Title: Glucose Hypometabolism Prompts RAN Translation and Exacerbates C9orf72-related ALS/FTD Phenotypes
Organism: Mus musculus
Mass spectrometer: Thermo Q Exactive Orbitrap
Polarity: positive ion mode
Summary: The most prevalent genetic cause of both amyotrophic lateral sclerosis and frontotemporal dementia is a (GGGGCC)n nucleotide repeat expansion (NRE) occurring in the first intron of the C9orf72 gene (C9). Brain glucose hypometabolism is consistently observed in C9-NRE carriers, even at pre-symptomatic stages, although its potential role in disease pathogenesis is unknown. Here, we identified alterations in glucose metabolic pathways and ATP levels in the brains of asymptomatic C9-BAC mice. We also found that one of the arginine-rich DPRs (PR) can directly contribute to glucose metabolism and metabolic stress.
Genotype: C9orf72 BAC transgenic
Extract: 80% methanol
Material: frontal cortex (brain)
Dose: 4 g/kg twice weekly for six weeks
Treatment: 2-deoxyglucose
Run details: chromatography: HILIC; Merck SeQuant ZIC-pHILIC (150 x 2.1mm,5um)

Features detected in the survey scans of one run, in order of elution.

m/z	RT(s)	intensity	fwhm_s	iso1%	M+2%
306.695	170	1.6e5	10	-	-
404.206	170	1.6e5	13	-	-
348.273	170	1.6e5	11	-	-
139.086	170	1.5e5	10	-	-
613.387	170	1.4e5	17	-	-
170.117	170	1.4e5	34	-	-
379.936	170	1.0e5	15	-	-
586.028	170	8.2e4	23	-	-
422.293	170	7.2e4	9	-	-
560.819	170	7.2e4	14	-	-
244.154	170	6.3e4	6	-	-
636.891	170	5.6e4	6	96	-
307.699	172	2.8e5	10	-	-
307.197	172	2.4e5	10	-	-
308.201	172	2.4e5	11	-	-
226.216	172	2.1e5	58	-	-
140.082	172	1.7e5	7	-	-
555.872	172	1.6e5	10	-	-
167.154	172	1.6e5	14	-	-
263.191	172	1.6e5	11	-	-
443.776	172	1.4e5	24	-	-
533.354	172	1.4e5	12	79	-
208.205	172	1.2e5	21	-	-
306.194	172	1.2e5	8	-	-
609.371	172	1.2e5	14	-	-
348.245	172	1.1e5	7	-	-
438.302	172	1.1e5	14	-	-
657.885	172	1.0e5	21	-	-
316.196	172	9.4e4	5	-	-
724.422	172	9.3e4	22	100	-
321.209	172	9.2e4	12	-	-
290.247	172	8.8e4	27	-	-
142.159	172	7.2e4	16	-	-
673.732	172	7.0e4	9	78	-
685.927	172	6.4e4	12	-	-
276.231	172	5.6e4	14	-	-
256.226	172	5.3e4	10	-	-
271.164	172	4.9e4	9	-	-
336.219	173	3.7e5	19	-	-
200.200	173	3.7e5	14	-	-
350.251	173	3.5e5	7	-	-
548.863	173	3.2e5	16	40	-
279.169	173	3.1e5	9	-	-
278.247	173	2.6e5	20	-	-
354.229	173	2.3e5	16	-	-
172.206	173	1.8e5	16	-	-
409.791	173	1.7e5	11	-	-
266.138	173	1.6e5	7	-	-
572.864	173	1.6e5	14	-	-
558.847	173	1.5e5	17	68	-
614.390	173	1.5e5	10	-	-
466.301	173	1.4e5	14	49	-
142.086	173	1.2e5	21	-	-
402.284	173	1.2e5	5	-	-
248.200	173	1.2e5	14	-	-
565.855	173	1.1e5	21	100	-
713.929	173	1.0e5	25	-	-
252.158	173	9.9e4	11	-	-
541.855	173	9.5e4	11	76	-
420.276	173	9.0e4	11	-	-
181.133	173	8.7e4	10	-	-
657.745	173	8.3e4	9	-	-
144.102	173	8.3e4	72	-	-
593.998	173	8.0e4	17	-	-
414.266	173	7.2e4	16	-	-
571.843	173	6.0e4	9	-	-
208.133	173	4.8e4	12	-	-
133.105	173	4.5e4	15	-	-
226.179	174	5.2e5	6	-	-
341.175	174	2.8e5	4	-	-
311.109	174	2.2e5	6	-	-
133.086	174	2.2e5	4	-	-
266.173	174	2.0e5	15	-	-
550.315	174	1.8e5	15	-	-
89.060	174	1.7e5	6	-	-
615.393	174	1.7e5	16	-	-
377.315	174	1.5e5	20	-	-
165.102	174	1.4e5	9	-	-
217.154	174	1.4e5	7	-	-
564.849	174	1.3e5	9	-	-
531.307	174	1.3e5	7	-	-
388.268	174	1.1e5	15	-	-
180.174	174	1.1e5	7	-	-
215.138	174	1.1e5	21	-	-
402.784	174	1.0e5	15	-	-
258.206	174	1.0e5	21	-	-
426.783	174	9.7e4	12	-	-
306.242	174	9.2e4	19	-	-
213.159	174	8.1e4	41	-	-
335.221	174	8.0e4	11	-	-
589.871	174	7.7e4	9	-	-
214.143	174	7.4e4	11	-	-
480.276	175	5.4e5	6	31	-
498.287	175	3.3e5	9	-	-
529.292	175	2.2e5	6	51	-
515.313	175	1.9e5	6	-	-
353.233	175	1.8e5	7	-	-
611.884	175	1.7e5	17	41	-
641.404	175	1.5e5	9	-	-
342.237	175	1.3e5	6	-	-
218.190	175	1.3e5	22	-	-
484.977	175	1.3e5	10	-	-
112.075	175	1.2e5	10	-	-
345.180	175	1.1e5	5	-	-
202.143	175	1.0e5	6	-	-
227.138	175	1.0e5	9	-	-
332.242	175	7.9e4	5	-	-
591.389	175	7.3e4	27	-	-
248.163	175	6.5e4	7	-	-
80.804	177	4.2e5	7	-	-
321.217	177	4.1e5	7	-	-
538.280	177	2.8e5	7	31	-
230.174	177	1.8e5	14	-	-
262.216	177	1.5e5	21	-	-
490.283	177	1.4e5	7	-	-
161.107	177	1.2e5	14	-	-
758.219	177	1.2e5	54	63	-
120.080	177	9.7e4	27	-	-
232.205	178	2.0e5	14	-	-
251.219	178	1.9e5	32	-	-
335.211	178	1.2e5	26	-	-
573.366	178	1.1e5	14	-	-
565.350	178	9.6e4	19	-	-
221.209	178	8.8e4	20	-	-
562.362	178	7.8e4	10	-	-
320.257	178	7.0e4	21	-	-
294.242	179	2.4e5	30	30	-
217.107	179	1.8e5	33	-	-
401.776	179	1.8e5	19	-	-
265.155	179	1.4e5	16	-	-
234.185	179	9.9e4	31	-	-
153.138	179	9.4e4	25	-	-
550.816	179	8.9e4	12	-	-
496.311	179	8.5e4	26	63	-
320.214	179	7.7e4	6	-	-
560.260	179	7.6e4	7	-	-
648.412	179	6.3e4	19	-	-
72.081	179	5.6e4	153	-	-
394.224	179	5.5e4	7	-	-
370.242	180	4.7e5	19	41	-
387.189	180	1.5e5	19	-	-
388.767	180	1.3e5	14	45	-
364.203	180	1.2e5	12	-	-
516.320	180	9.2e4	16	-	-
382.261	180	8.1e4	19	-	-
427.773	180	7.0e4	17	-	-
619.899	180	5.9e4	9	-	-
168.113	180	5.6e4	14	-	-
266.158	182	1.7e5	12	-	-
386.185	182	6.9e4	8	-	-
447.279	182	6.4e4	19	-	-
366.210	183	3.9e5	14	-	-
388.192	183	2.1e5	12	-	-
405.170	183	9.9e4	14	-	-
202.107	183	7.4e4	27	-	-
581.336	183	6.0e4	12	-	-
206.138	183	5.0e4	20	-	-
423.259	183	4.8e4	15	-	-
385.182	183	4.6e4	11	-	-
398.752	184	2.7e5	25	37	-
365.207	184	2.4e5	14	-	-
381.760	184	2.3e5	93	-	-
311.151	184	1.4e5	16	-	-
362.227	184	1.4e5	25	35	-
394.260	184	1.3e5	17	-	-
580.667	184	1.1e5	15	59	-
626.061	184	7.0e4	11	-	-
142.097	184	6.3e4	19	-	-
243.099	184	5.7e4	11	-	-
186.112	184	5.3e4	56	-	-
495.313	184	4.9e4	10	-	-
449.276	184	4.3e4	15	-	-
776.986	184	4.0e4	7	-	-
389.747	185	3.0e5	20	32	-
151.123	185	2.9e5	21	-	-
425.266	185	2.9e5	25	-	-
446.258	185	1.1e5	16	-	-
424.263	185	7.1e4	11	-	-
263.137	185	5.4e4	12	-	-
260.185	185	5.1e4	55	-	-
304.175	185	5.0e4	57	-	-
139.050	185	4.8e4	124	-	-
111.055	187	1.4e5	399	-	-
354.253	187	5.2e4	15	-	-
886.049	187	5.1e4	25	-	-
299.099	187	5.1e4	25	-	-
363.234	188	1.0e5	19	-	-
346.743	188	6.8e4	76	-	-
331.001	188	4.4e4	77	-	-
352.748	188	4.4e4	6	-	-
231.170	190	1.7e5	54	-	-
125.071	192	3.2e5	134	-	-
210.169	192	4.8e4	123	-	-
144.927	192	4.4e4	19	-	-
298.096	193	4.3e5	31	-	-
346.242	193	2.0e5	95	-	-
172.112	193	5.3e4	31	-	-
186.185	195	1.4e5	73	-	-
123.050	195	1.1e5	5	-	-
220.169	196	1.8e5	42	15	-
204.174	196	5.5e4	58	-	-
131.118	198	6.4e4	31	-	-
206.991	199	4.1e4	16	-	-
184.060	200	1.6e5	21	-	-
151.086	200	9.6e4	29	-	-
165.113	200	7.5e4	119	-	-
79.021	200	5.1e4	20	-	-
276.026	201	7.4e4	17	-	-
123.050	202	2.4e5	6	-	-
172.169	202	1.3e5	98	-	-
153.102	202	4.8e4	91	-	-
208.154	202	4.2e4	20	-	-
146.060	204	5.4e4	28	-	-
123.060	205	3.8e5	18	-	-
140.143	205	9.1e4	32	-	-
234.161	205	7.4e4	36	-	-
120.065	205	5.9e4	20	-	-
96.064	205	5.1e4	114	-	-
326.232	205	4.6e4	25	-	-
84.057	206	6.1e4	67	-	-
140.070	206	5.5e4	63	-	-
119.060	207	1.1e5	26	-	-
182.154	207	4.3e4	45	-	-
174.185	207	4.1e4	22	-	-
280.226	209	4.7e5	59	18	-
124.052	209	3.6e5	22	-	-
236.200	209	3.2e5	38	17	-
192.174	209	2.8e5	30	15	-
168.102	209	4.9e4	38	-	-
400.243	209	4.0e4	88	-	-
144.174	210	1.9e5	25	-	-
188.128	210	9.3e4	44	-	-
296.098	211	2.6e5	33	-	-
161.092	211	1.7e5	22	-	-
139.123	211	1.6e5	27	-	-
125.059	211	1.2e5	20	-	-
125.062	211	1.0e5	18	-	-
230.247	211	7.4e4	50	-	-
114.055	211	4.2e4	119	-	-
144.065	212	7.7e4	35	-	-
123.051	214	3.7e5	7	-	-
123.061	214	1.6e5	18	-	-
138.127	214	9.9e4	24	-	-
154.086	214	6.5e4	26	-	-
97.039	214	6.4e4	20	-	-
402.232	215	9.5e4	46	-	-
194.190	215	8.4e4	40	-	-
152.143	216	6.9e4	34	-	-
143.081	216	6.4e4	119	-	-
177.065	216	5.3e4	21	-	-
242.153	216	4.3e4	41	-	-
202.180	217	1.1e5	31	-	-
206.153	217	1.0e5	33	-	-
273.166	217	8.5e4	36	-	-
154.049	217	7.9e4	18	-	-
158.190	217	6.3e4	41	-	-
150.127	220	1.9e5	25	-	-
264.195	220	6.8e4	51	-	-
611.386	220	4.8e4	30	-	-
191.081	221	1.0e5	12	-	-
278.211	221	9.0e4	71	-	-
143.118	222	1.2e5	23	-	-
235.118	222	8.8e4	22	-	-
150.058	222	7.9e4	19	-	-
190.159	222	4.7e4	68	-	-
239.175	222	4.1e4	33	-	-
137.071	224	1.5e5	19	-	-
100.112	224	5.4e4	135	-	-
178.159	225	2.9e5	30	14	-
133.076	225	2.5e5	22	-	-
167.092	225	1.2e5	22	-	-
157.097	225	5.4e4	64	-	-
117.102	225	5.4e4	121	-	-
150.091	225	5.0e4	38	-	-
142.105	226	6.5e4	31	-	-
198.148	226	5.0e4	77	-	-
127.131	228	1.4e5	23	-	-
145.097	228	4.9e4	67	-	-
147.076	229	1.1e5	16	-	-
225.196	230	4.2e4	55	-	-
184.108	230	4.1e4	30	-	-
147.091	231	8.0e4	35	-	-
224.128	233	5.5e4	48	-	-
186.160	233	4.5e4	26	-	-
166.159	233	4.0e4	70	-	-
250.093	237	5.3e5	20	11	-
202.216	237	1.5e5	38	-	-
192.138	237	7.3e4	30	-	-
266.211	238	4.6e5	41	17	-
188.091	238	4.2e4	34	-	-
256.133	239	9.4e4	37	-	-
204.159	239	4.4e4	47	-	-
125.107	242	1.6e5	28	-	-
152.107	243	5.0e4	49	-	-
188.143	245	4.9e4	36	-	-
140.082	246	8.7e4	21	-	-
246.242	246	4.9e4	78	-	-
200.128	246	3.9e4	44	-	-
118.122	247	3.2e5	20	6	-
212.102	249	6.9e4	40	-	-
157.170	250	7.5e4	25	-	-
120.055	251	1.2e5	70	-	-
202.143	253	7.4e4	65	-	-
165.146	253	5.9e4	28	-	-
296.221	253	4.3e4	59	-	-
136.112	254	2.7e5	32	-	-
170.081	254	5.4e4	20	-	-
253.198	254	4.4e4	46	-	-
164.143	257	4.3e5	29	-	-
174.148	257	1.5e5	24	-	-
129.102	257	9.2e4	20	-	-
252.195	258	2.7e5	41	-	-
149.071	262	2.1e5	19	-	-
162.127	262	1.1e5	29	-	-
295.164	262	4.3e4	40	-	-
249.183	262	4.3e4	46	-	-
328.211	263	3.5e5	27	-	-
358.206	265	2.2e5	29	-	-
178.122	266	3.2e5	21	10	-
217.154	266	7.4e4	33	-	-
252.108	267	1.9e5	21	-	-
660.056	267	4.5e4	25	-	-
112.050	269	9.7e4	19	-	-
166.122	269	5.0e4	24	-	-
329.214	270	6.2e4	30	-	-
359.210	270	4.6e4	25	-	-
132.165	270	4.5e4	21	-	-
150.055	271	3.8e5	15	9	-
113.071	273	1.4e5	20	-	-
166.097	273	1.3e5	242	-	-
108.068	273	1.1e5	177	-	-
195.157	276	4.3e4	30	-	-
150.066	276	4.0e4	18	-	-
395.232	278	1.0e5	34	-	-
130.155	278	7.5e4	12	-	-
248.180	279	4.2e5	49	-	-
127.086	279	2.7e5	88	-	-
99.055	279	6.8e4	18	-	-
176.143	279	6.6e4	49	-	-
194.154	280	3.2e5	31	-	-
174.127	280	1.2e5	48	-	-
186.127	280	7.4e4	31	-	-
155.154	280	6.0e4	23	-	-
130.152	280	4.3e4	24	-	-
378.239	282	2.5e5	25	-	-
413.758	282	9.9e4	31	32	-
374.753	282	9.4e4	34	-	-
174.112	282	7.5e4	17	-	-
395.733	282	4.3e4	10	-	-
624.371	282	4.2e4	31	-	-
812.137	282	3.9e4	18	-	-
162.076	283	1.2e5	16	-	-
239.183	283	1.1e5	40	-	-
145.097	283	5.6e4	33	-	-
711.928	283	4.7e4	31	-	-
244.154	284	6.2e4	25	-	-
514.333	284	4.8e4	31	-	-
504.810	284	4.6e4	35	-	-
284.164	286	1.1e5	36	-	-
573.861	286	5.3e4	29	74	-
264.159	286	5.2e4	31	-	-
128.082	286	4.5e4	21	-	-
297.082	287	2.9e5	13	12	-
137.045	287	1.3e5	21	-	-
319.064	287	9.5e4	14	-	-
710.424	288	5.1e5	35	58	-
174.185	288	3.0e5	26	13	-
201.138	288	1.8e5	39	-	-
296.708	289	4.0e5	26	26	-
396.766	289	2.9e5	33	38	-
232.169	289	1.1e5	33	25	-
623.372	289	8.5e4	25	-	-
565.347	289	6.6e4	22	71	-
122.547	289	5.4e4	72	-	-
151.061	289	5.0e4	15	-	-
496.312	289	4.6e4	82	-	-
184.133	289	4.1e4	21	-	-
155.070	291	2.8e5	12	-	-
473.803	291	2.2e5	30	41	-
487.016	291	1.7e5	31	-	-
426.766	291	1.7e5	17	47	-
349.218	291	1.6e5	29	34	-
378.741	291	8.0e4	25	-	-
417.279	291	7.7e4	26	-	-
379.261	291	7.5e4	18	-	-
304.547	291	7.0e4	20	-	-
280.175	291	6.9e4	12	-	-
657.398	291	6.3e4	20	51	-
558.312	291	5.5e4	25	-	-
313.198	291	5.1e4	18	-	-
390.738	291	4.9e4	27	-	-
229.104	291	4.8e4	19	-	-
491.803	291	4.3e4	35	-	-
83.063	291	4.0e4	6	-	-
240.101	292	1.5e5	17	-	-
389.758	292	1.2e5	29	-	-
111.044	292	9.6e4	12	-	-
297.153	292	9.1e4	13	-	-
568.352	292	8.3e4	19	44	-
308.206	292	6.5e4	13	-	-
